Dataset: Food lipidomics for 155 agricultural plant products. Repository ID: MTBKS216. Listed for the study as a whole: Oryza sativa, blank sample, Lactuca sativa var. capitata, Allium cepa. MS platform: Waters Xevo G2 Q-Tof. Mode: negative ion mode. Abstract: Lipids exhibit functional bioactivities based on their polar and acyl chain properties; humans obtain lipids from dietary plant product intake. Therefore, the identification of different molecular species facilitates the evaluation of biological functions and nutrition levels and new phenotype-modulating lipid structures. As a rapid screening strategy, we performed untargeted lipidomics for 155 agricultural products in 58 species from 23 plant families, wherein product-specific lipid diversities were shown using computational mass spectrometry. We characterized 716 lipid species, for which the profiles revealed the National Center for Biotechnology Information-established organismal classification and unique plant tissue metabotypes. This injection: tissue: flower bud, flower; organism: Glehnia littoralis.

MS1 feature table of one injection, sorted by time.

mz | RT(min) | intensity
969.7791 | 7.89 | 6.4e2
134.0315 | 7.89 | 3.4e2
757.4582 | 7.89 | 2.6e2
798.4270 | 7.89 | 2.1e2
734.4693 | 7.90 | 2.6e2
120.0544 | 7.90 | 2.4e2
142.8818 | 7.90 | 4.2e2
146.9672 | 7.90 | 2.8e2
130.0382 | 7.91 | 2.7e2
106.0374 | 7.91 | 2.9e2
760.4800 | 7.91 | 2.2e2
674.4766 | 7.92 | 3.6e2
219.8473 | 7.93 | 8.5e2
674.4877 | 7.93 | 3.2e2
136.0499 | 7.93 | 2.9e2
159.9877 | 7.93 | 2.2e2
257.8197 | 7.94 | 4.4e2
187.9427 | 7.94 | 3.5e2
127.0532 | 7.94 | 2.0e2
698.4841 | 7.94 | 8.1e2
693.4511 | 7.94 | 3.9e2
802.5681 | 7.94 | 2.4e2
923.7341 | 7.94 | 9.0e2
924.7506 | 7.94 | 4.3e2
199.8067 | 7.94 | 3.4e2
974.8018 | 7.95 | 4.4e2
965.7839 | 7.95 | 2.3e2
145.9292 | 7.95 | 2.8e2
299.1997 | 7.96 | 7.5e2
485.2816 | 7.96 | 2.0e2
913.7040 | 7.96 | 6.5e2
964.7542 | 7.97 | 2.6e2
685.4938 | 7.97 | 2.2e2
286.7549 | 7.97 | 2.1e2
988.7823 | 7.97 | 2.0e2
199.8024 | 7.98 | 2.5e2
100.9315 | 7.98 | 8.1e2
914.7115 | 7.98 | 5.2e2
674.4807 | 7.98 | 3.6e2
138.0200 | 7.98 | 3.2e2
940.7166 | 7.98 | 2.1e2
963.7640 | 7.99 | 9.0e2
935.7463 | 7.99 | 2.3e2
137.0339 | 7.99 | 4.6e2
1447.9614 | 7.99 | 2.3e2
219.8429 | 8.00 | 7.2e2
973.7993 | 8.01 | 8.5e2
962.7628 | 8.01 | 7.1e2
299.2059 | 8.02 | 6.4e2
988.7718 | 8.02 | 6.1e2
123.0569 | 8.02 | 2.3e2
672.4818 | 8.02 | 8.8e2
989.7873 | 8.02 | 3.4e2
106.0395 | 8.02 | 2.2e2
669.4543 | 8.03 | 3.0e2
771.3937 | 8.03 | 3.0e2
158.9706 | 8.03 | 2.8e2
735.4815 | 8.03 | 2.4e2
182.8365 | 8.03 | 2.7e2
221.8432 | 8.04 | 6.8e2
761.4734 | 8.04 | 2.2e2
162.8392 | 8.04 | 3.5e2
322.7144 | 8.04 | 3.5e2
962.7715 | 8.04 | 6.6e2
124.0500 | 8.04 | 2.6e2
999.7881 | 8.04 | 2.4e2
134.0345 | 8.04 | 2.4e2
693.4561 | 8.05 | 4.1e2
136.0515 | 8.05 | 3.2e2
759.4754 | 8.05 | 2.6e2
142.8795 | 8.05 | 3.8e2
231.9341 | 8.06 | 2.4e2
123.0521 | 8.06 | 4.4e2
138.0197 | 8.06 | 3.7e2
734.4689 | 8.06 | 3.5e2
201.9565 | 8.06 | 2.0e2
199.8073 | 8.07 | 4.3e2
158.9752 | 8.08 | 8.3e2
130.0370 | 8.08 | 2.2e2
195.8114 | 8.08 | 6.8e2
144.8812 | 8.09 | 5.2e2
219.8384 | 8.09 | 3.2e2
288.7562 | 8.09 | 2.3e2
255.8147 | 8.09 | 3.8e2
758.4678 | 8.09 | 3.8e2
937.7569 | 8.10 | 2.3e2
739.4599 | 8.10 | 2.1e2
696.4793 | 8.10 | 6.1e2
146.9639 | 8.10 | 2.7e2
123.0571 | 8.10 | 2.2e2
219.8471 | 8.10 | 3.6e2
756.4342 | 8.10 | 2.9e2
148.0480 | 8.11 | 2.4e2
150.0678 | 8.11 | 5.9e2
159.9772 | 8.11 | 3.3e2
127.0567 | 8.11 | 2.5e2
322.7169 | 8.12 | 4.5e2
428.6317 | 8.12 | 3.5e2
125.0376 | 8.12 | 2.5e2
159.9718 | 8.12 | 3.8e2
318.7170 | 8.12 | 2.6e2
221.8395 | 8.13 | 2.9e2
130.0398 | 8.13 | 2.6e2
755.5682 | 8.13 | 2.5e2
782.4608 | 8.13 | 2.1e2
299.1975 | 8.13 | 6.6e2
136.0518 | 8.13 | 4.5e2
769.4360 | 8.13 | 2.4e2
110.0363 | 8.14 | 2.6e2
142.8825 | 8.15 | 6.4e2
195.8143 | 8.16 | 5.1e2
134.0335 | 8.16 | 3.4e2
757.4484 | 8.16 | 3.0e2
159.9771 | 8.16 | 3.4e2
320.7185 | 8.16 | 2.8e2
322.7141 | 8.17 | 3.9e2
122.0332 | 8.17 | 2.3e2
195.8092 | 8.17 | 7.2e2
146.9650 | 8.17 | 5.2e2
734.4670 | 8.18 | 2.3e2
300.2001 | 8.18 | 3.6e2
185.0462 | 8.18 | 2.1e2
701.5083 | 8.18 | 2.6e2
975.7776 | 8.18 | 2.3e2
197.8075 | 8.19 | 6.4e2
973.8572 | 8.19 | 2.8e2
219.8445 | 8.19 | 7.5e2
123.0554 | 8.19 | 4.6e2
1447.9734 | 8.19 | 3.3e2
146.8796 | 8.19 | 2.0e2
700.5051 | 8.20 | 7.6e2
976.7720 | 8.20 | 3.5e2
201.9573 | 8.20 | 2.1e2
673.4837 | 8.20 | 8.5e2
255.8231 | 8.20 | 2.9e2
142.8838 | 8.21 | 3.4e2
106.0363 | 8.21 | 2.5e2
972.8538 | 8.21 | 2.0e2
142.8783 | 8.21 | 6.0e2
299.2059 | 8.21 | 4.9e2
889.7178 | 8.21 | 4.9e2
890.6993 | 8.21 | 3.5e2
977.7740 | 8.21 | 2.7e2
729.4210 | 8.21 | 2.5e2
685.4610 | 8.21 | 2.3e2
324.7183 | 8.21 | 2.1e2
802.5631 | 8.21 | 3.0e2
985.8056 | 8.22 | 6.8e2
432.6340 | 8.22 | 2.6e2
674.4918 | 8.23 | 4.2e2
701.5087 | 8.23 | 3.3e2
669.4461 | 8.23 | 3.4e2
239.1264 | 8.23 | 2.9e2
145.9316 | 8.24 | 3.8e2
899.7443 | 8.24 | 3.3e2
191.0183 | 8.24 | 3.0e2
136.0480 | 8.24 | 2.8e2
176.8448 | 8.25 | 6.2e2
430.6326 | 8.25 | 3.6e2
322.7188 | 8.25 | 3.2e2
187.9414 | 8.25 | 2.6e2
257.8193 | 8.25 | 2.1e2
158.9777 | 8.25 | 4.8e2
693.4485 | 8.26 | 3.0e2
915.7196 | 8.27 | 7.3e2
674.4706 | 8.27 | 3.5e2
195.8084 | 8.27 | 5.4e2
842.5939 | 8.27 | 2.4e2
918.7192 | 8.28 | 2.5e2
142.8766 | 8.28 | 3.4e2
693.4604 | 8.28 | 2.5e2
927.7746 | 8.28 | 2.1e2
916.7165 | 8.29 | 5.3e2
136.0555 | 8.29 | 3.2e2
221.8418 | 8.30 | 5.3e2
322.7144 | 8.30 | 2.2e2
157.9356 | 8.30 | 2.4e2
201.9556 | 8.30 | 3.1e2
299.2012 | 8.31 | 6.2e2
917.7271 | 8.31 | 5.4e2
146.8773 | 8.31 | 3.2e2
674.4769 | 8.31 | 2.2e2
195.8112 | 8.31 | 4.0e2
133.0126 | 8.31 | 3.0e2
148.0482 | 8.31 | 2.1e2
674.4892 | 8.32 | 4.1e2
257.8172 | 8.32 | 2.6e2
142.8855 | 8.32 | 4.0e2
672.4675 | 8.33 | 5.2e2
255.8238 | 8.33 | 3.7e2
723.4827 | 8.33 | 2.6e2
187.9462 | 8.33 | 3.3e2
319.2318 | 8.34 | 3.3e2
146.0335 | 8.34 | 2.2e2
430.6279 | 8.34 | 4.0e2
157.9303 | 8.34 | 3.3e2
112.9874 | 8.35 | 3.1e2
669.4523 | 8.35 | 3.3e2
694.4479 | 8.35 | 3.0e2
657.4413 | 8.35 | 2.2e2
231.9312 | 8.35 | 2.8e2
261.8929 | 8.35 | 2.4e2
124.0552 | 8.35 | 2.0e2
158.9746 | 8.36 | 4.0e2
124.0442 | 8.36 | 3.9e2
257.8195 | 8.36 | 2.6e2
148.0491 | 8.36 | 2.3e2
191.0160 | 8.36 | 2.1e2
916.7206 | 8.36 | 5.5e2
122.0321 | 8.36 | 2.2e2
187.9440 | 8.37 | 2.6e2
145.9310 | 8.37 | 2.0e2
144.8804 | 8.38 | 7.3e2
255.8195 | 8.38 | 4.3e2
197.8103 | 8.38 | 5.6e2
162.8386 | 8.38 | 3.6e2
802.5620 | 8.38 | 3.4e2
146.9665 | 8.38 | 2.0e2
299.1955 | 8.38 | 9.3e2
142.8796 | 8.38 | 3.8e2
219.8450 | 8.39 | 8.2e2
119.0264 | 8.39 | 3.6e2
259.8191 | 8.39 | 2.2e2
942.7288 | 8.39 | 2.4e2
1000.8198 | 8.39 | 2.1e2
199.8017 | 8.40 | 3.1e2
759.4589 | 8.40 | 2.6e2
137.0330 | 8.40 | 2.1e2
123.0569 | 8.41 | 2.3e2
700.5044 | 8.41 | 6.1e2
122.0312 | 8.42 | 4.6e2
255.8236 | 8.42 | 3.7e2
100.9317 | 8.42 | 6.6e2
106.0423 | 8.42 | 2.7e2
158.9759 | 8.43 | 8.8e2
197.8077 | 8.43 | 7.7e2
134.0333 | 8.43 | 2.6e2
299.2001 | 8.44 | 7.2e2
257.8219 | 8.44 | 4.1e2
162.8406 | 8.44 | 2.7e2
727.5306 | 8.44 | 2.4e2
221.8450 | 8.44 | 4.9e2
148.0544 | 8.44 | 2.2e2
698.4824 | 8.44 | 7.3e2
138.0173 | 8.44 | 2.3e2
110.0463 | 8.45 | 2.8e2
135.0214 | 8.46 | 2.4e2
134.0357 | 8.46 | 2.2e2
736.4791 | 8.46 | 2.8e2
734.4655 | 8.47 | 3.3e2
180.8398 | 8.47 | 8.3e2
322.7148 | 8.47 | 5.1e2
815.4105 | 8.47 | 2.2e2
760.4751 | 8.47 | 2.2e2
299.2023 | 8.48 | 8.2e2
696.4644 | 8.49 | 7.9e2
733.7045 | 8.49 | 3.4e2
199.8032 | 8.49 | 6.5e2
698.4834 | 8.49 | 8.2e2
674.4893 | 8.49 | 3.7e2
134.0342 | 8.50 | 4.0e2
124.0519 | 8.50 | 2.2e2
136.0524 | 8.50 | 2.2e2
148.0496 | 8.51 | 2.9e2
322.7138 | 8.51 | 2.3e2
701.4973 | 8.52 | 5.0e2
693.4595 | 8.52 | 2.3e2
892.7308 | 8.52 | 3.4e2
139.0100 | 8.52 | 2.9e2
221.8416 | 8.53 | 4.5e2
100.9323 | 8.54 | 3.5e2
121.0402 | 8.54 | 2.5e2
700.5020 | 8.54 | 4.9e2
891.7229 | 8.54 | 3.5e2
223.8400 | 8.54 | 2.0e2
123.0529 | 8.55 | 2.2e2
130.0400 | 8.55 | 5.4e2
219.8474 | 8.56 | 6.8e2
322.7150 | 8.56 | 2.2e2
674.4888 | 8.56 | 2.2e2
902.7523 | 8.56 | 3.2e2
919.7232 | 8.56 | 2.6e2
171.0665 | 8.56 | 2.2e2
257.8196 | 8.57 | 3.3e2
144.8802 | 8.57 | 5.3e2
160.0560 | 8.58 | 3.8e2
918.7541 | 8.58 | 4.3e2
920.7314 | 8.58 | 2.4e2
299.1992 | 8.59 | 6.0e2
187.9412 | 8.59 | 4.8e2
201.9576 | 8.59 | 4.3e2
142.8802 | 8.59 | 2.8e2
109.0416 | 8.59 | 7.8e2
293.1704 | 8.59 | 2.6e2
174.9510 | 8.60 | 5.0e2
693.4450 | 8.60 | 5.9e2
197.8089 | 8.60 | 5.3e2
917.7489 | 8.61 | 4.9e2
191.0192 | 8.61 | 3.4e2
174.9591 | 8.61 | 3.1e2
699.4935 | 8.61 | 7.4e2
199.8052 | 8.61 | 2.2e2
299.1967 | 8.61 | 4.3e2
172.0522 | 8.62 | 3.6e2
319.2294 | 8.62 | 2.9e2
219.8467 | 8.63 | 6.8e2
134.0350 | 8.63 | 3.1e2
109.0399 | 8.63 | 7.5e2
221.8450 | 8.63 | 5.1e2
919.7461 | 8.63 | 3.0e2
257.8194 | 8.64 | 3.7e2
100.9353 | 8.64 | 2.3e2
143.0366 | 8.64 | 2.3e2
699.4898 | 8.64 | 9.1e2
917.7378 | 8.64 | 5.0e2
299.2066 | 8.64 | 3.8e2
181.0737 | 8.64 | 2.5e2
930.7689 | 8.65 | 3.8e2
111.0089 | 8.65 | 2.8e2
673.4743 | 8.66 | 6.0e2
148.0508 | 8.66 | 3.4e2
123.0578 | 8.66 | 2.4e2
107.0252 | 8.66 | 2.0e2
100.9317 | 8.66 | 2.7e2
672.4732 | 8.66 | 4.8e2
174.9578 | 8.66 | 3.6e2
195.8148 | 8.66 | 2.7e2
674.4846 | 8.67 | 2.2e2
187.9433 | 8.68 | 4.9e2
257.8153 | 8.68 | 4.1e2
110.0367 | 8.68 | 2.8e2
134.0395 | 8.68 | 2.3e2
157.9315 | 8.68 | 3.2e2
299.1998 | 8.70 | 5.1e2
231.9369 | 8.70 | 2.6e2
137.0349 | 8.70 | 2.2e2
195.8095 | 8.70 | 2.9e2
221.8406 | 8.70 | 2.5e2
929.7696 | 8.71 | 7.7e2
293.1786 | 8.71 | 4.6e2
181.0668 | 8.71 | 2.6e2
171.0390 | 8.71 | 2.3e2
125.0384 | 8.71 | 2.1e2
219.8440 | 8.72 | 6.8e2
918.7421 | 8.72 | 4.2e2
100.9346 | 8.72 | 3.7e2
201.9582 | 8.73 | 2.0e2
181.0708 | 8.73 | 5.0e2
147.0599 | 8.73 | 2.4e2
137.0386 | 8.74 | 4.7e2
428.6355 | 8.74 | 3.3e2
102.9340 | 8.74 | 2.2e2
123.0570 | 8.75 | 2.7e2
134.0384 | 8.75 | 2.0e2
144.8811 | 8.75 | 5.1e2
158.9789 | 8.75 | 4.1e2
674.4922 | 8.75 | 3.2e2
121.0428 | 8.75 | 2.2e2
288.7527 | 8.76 | 2.1e2
917.7328 | 8.76 | 4.9e2
181.0646 | 8.76 | 2.5e2
174.9546 | 8.77 | 2.4e2
221.8397 | 8.77 | 7.2e2
920.7405 | 8.77 | 5.0e2
919.7380 | 8.77 | 4.0e2
320.7146 | 8.77 | 2.2e2
669.4384 | 8.78 | 3.7e2
917.7501 | 8.79 | 8.9e2
157.9284 | 8.79 | 3.7e2
197.8092 | 8.79 | 5.9e2
107.0232 | 8.79 | 4.9e2
674.4781 | 8.79 | 3.5e2
127.0526 | 8.79 | 6.3e2
241.1410 | 8.79 | 5.0e2
701.4959 | 8.79 | 2.6e2
138.0163 | 8.80 | 7.6e2
121.0368 | 8.80 | 2.2e2
485.2866 | 8.80 | 2.1e2
693.4577 | 8.80 | 3.3e2
669.4551 | 8.80 | 2.7e2
136.0508 | 8.80 | 2.6e2
187.9464 | 8.81 | 3.7e2
300.2104 | 8.81 | 2.1e2
430.6304 | 8.82 | 2.3e2
134.0392 | 8.82 | 2.2e2
734.4626 | 8.82 | 7.6e2
158.9748 | 8.83 | 5.8e2
757.4408 | 8.83 | 5.4e2
123.0585 | 8.83 | 2.3e2
693.4424 | 8.84 | 4.5e2
150.0686 | 8.84 | 3.6e2
760.4791 | 8.84 | 2.8e2
180.8391 | 8.85 | 8.8e2
673.4819 | 8.85 | 8.5e2
669.4415 | 8.85 | 3.6e2
320.7168 | 8.86 | 3.7e2
700.5048 | 8.86 | 6.7e2
144.8827 | 8.86 | 5.9e2
261.8990 | 8.86 | 2.5e2
1447.9593 | 8.86 | 2.4e2
